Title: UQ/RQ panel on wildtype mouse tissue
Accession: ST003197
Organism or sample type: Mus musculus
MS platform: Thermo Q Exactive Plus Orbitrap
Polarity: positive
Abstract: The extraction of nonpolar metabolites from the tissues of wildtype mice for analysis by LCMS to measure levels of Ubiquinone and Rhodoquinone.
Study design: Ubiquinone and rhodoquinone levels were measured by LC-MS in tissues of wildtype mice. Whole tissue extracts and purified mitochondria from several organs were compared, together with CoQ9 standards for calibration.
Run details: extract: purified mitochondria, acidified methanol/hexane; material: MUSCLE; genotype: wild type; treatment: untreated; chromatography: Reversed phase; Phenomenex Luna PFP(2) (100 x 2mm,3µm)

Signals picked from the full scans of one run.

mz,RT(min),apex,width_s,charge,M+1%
738.537,7.32,1.3e4,4,-,-
638.616,7.33,2.9e4,21,-,-
935.704,7.33,2.0e4,6,-,-
601.476,7.33,1.7e4,9,-,-
707.485,7.33,1.6e4,5,-,-
647.460,7.33,1.4e4,9,-,-
943.713,7.33,1.4e4,6,-,-
797.537,7.33,1.2e4,12,-,-
898.752,7.34,2.5e4,17,-,-
673.527,7.34,1.6e4,25,-,-
879.623,7.34,1.6e4,8,-,-
912.718,7.34,1.6e4,9,-,-
612.505,7.36,1.5e4,68,-,-
945.731,7.38,1.2e4,17,-,-
764.559,7.38,1.2e4,26,-,-
626.666,7.39,3.9e4,14,1,48
843.694,7.39,1.3e4,6,-,-
899.753,7.40,2.1e4,7,-,-
649.450,7.40,1.8e4,5,-,-
749.545,7.40,1.3e4,10,-,-
788.609,7.41,1.9e4,56,-,-
693.471,7.41,1.4e4,16,-,-
744.592,7.41,1.3e4,8,-,-
837.587,7.41,1.2e4,17,-,-
968.736,7.42,1.3e4,2,-,-
930.857,7.44,3.4e4,10,-,-
677.473,7.44,2.5e4,19,-,-
819.596,7.44,1.6e4,20,-,-
927.758,7.44,1.4e4,9,-,-
674.515,7.44,1.3e4,8,-,-
656.526,7.45,1.5e4,14,-,-
777.581,7.46,1.5e4,22,-,-
731.503,7.46,1.5e4,6,-,-
690.530,7.46,1.3e4,9,-,-
865.670,7.46,1.2e4,20,-,-
928.849,7.47,3.8e4,10,1,59
950.760,7.47,2.5e4,11,-,-
992.745,7.47,2.0e4,13,1,57
751.533,7.47,1.7e4,8,-,-
885.679,7.48,1.7e4,7,-,-
605.411,7.48,1.6e4,10,-,-
966.731,7.49,4.1e4,15,1,70
732.801,7.49,2.3e4,30,1,59
943.723,7.49,1.3e4,9,-,-
674.506,7.49,1.2e4,20,-,-
679.483,7.50,3.8e4,138,-,-
730.423,7.50,2.2e4,47,-,-
879.601,7.50,2.0e4,9,-,-
738.542,7.50,1.7e4,25,-,-
975.765,7.50,1.7e4,17,1,59
689.525,7.50,1.6e4,25,-,-
867.688,7.51,2.5e4,17,-,-
619.432,7.51,1.4e4,17,-,-
892.695,7.51,1.4e4,10,-,-
931.857,7.51,1.2e4,6,-,-
926.753,7.52,3.3e4,12,-,-
905.849,7.52,2.9e4,9,-,-
941.713,7.53,2.8e4,15,1,66
775.575,7.53,1.6e4,18,-,-
645.499,7.53,1.4e4,4,-,-
651.453,7.54,1.7e4,13,-,-
738.551,7.54,1.3e4,4,-,-
652.451,7.55,1.5e4,10,-,-
863.626,7.55,1.4e4,10,-,-
819.595,7.56,1.3e4,34,-,-
935.692,7.58,1.8e4,9,-,-
705.512,7.58,1.3e4,41,-,-
710.512,7.59,2.1e4,24,-,-
605.419,7.59,2.0e4,28,-,-
704.519,7.59,1.9e4,86,-,-
746.559,7.59,1.7e4,97,-,-
719.545,7.59,1.4e4,53,-,-
659.508,7.59,1.4e4,21,-,-
910.702,7.60,1.6e4,8,-,-
643.516,7.60,1.4e4,7,-,-
683.428,7.60,1.3e4,5,-,-
832.637,7.60,1.3e4,62,-,-
940.716,7.61,3.2e4,18,-,-
935.702,7.61,2.0e4,11,-,-
891.681,7.61,2.0e4,44,-,-
649.437,7.61,1.9e4,7,-,-
774.583,7.61,1.4e4,33,-,-
791.559,7.61,1.3e4,12,-,-
945.734,7.61,1.2e4,7,-,-
721.502,7.61,1.2e4,10,-,-
787.601,7.61,1.2e4,9,-,-
748.552,7.62,1.9e4,43,-,-
633.451,7.62,1.2e4,4,-,-
879.833,7.63,2.5e4,6,-,-
648.470,7.63,1.5e4,22,-,-
913.705,7.64,3.9e4,16,-,-
915.697,7.64,2.4e4,12,1,51
666.464,7.64,1.7e4,44,-,-
776.576,7.64,1.5e4,54,-,-
815.655,7.64,1.3e4,4,-,-
747.547,7.64,1.2e4,3,-,-
937.722,7.65,2.2e4,4,-,-
912.715,7.65,1.8e4,14,-,-
920.696,7.65,1.8e4,4,-,-
744.581,7.65,1.7e4,42,-,-
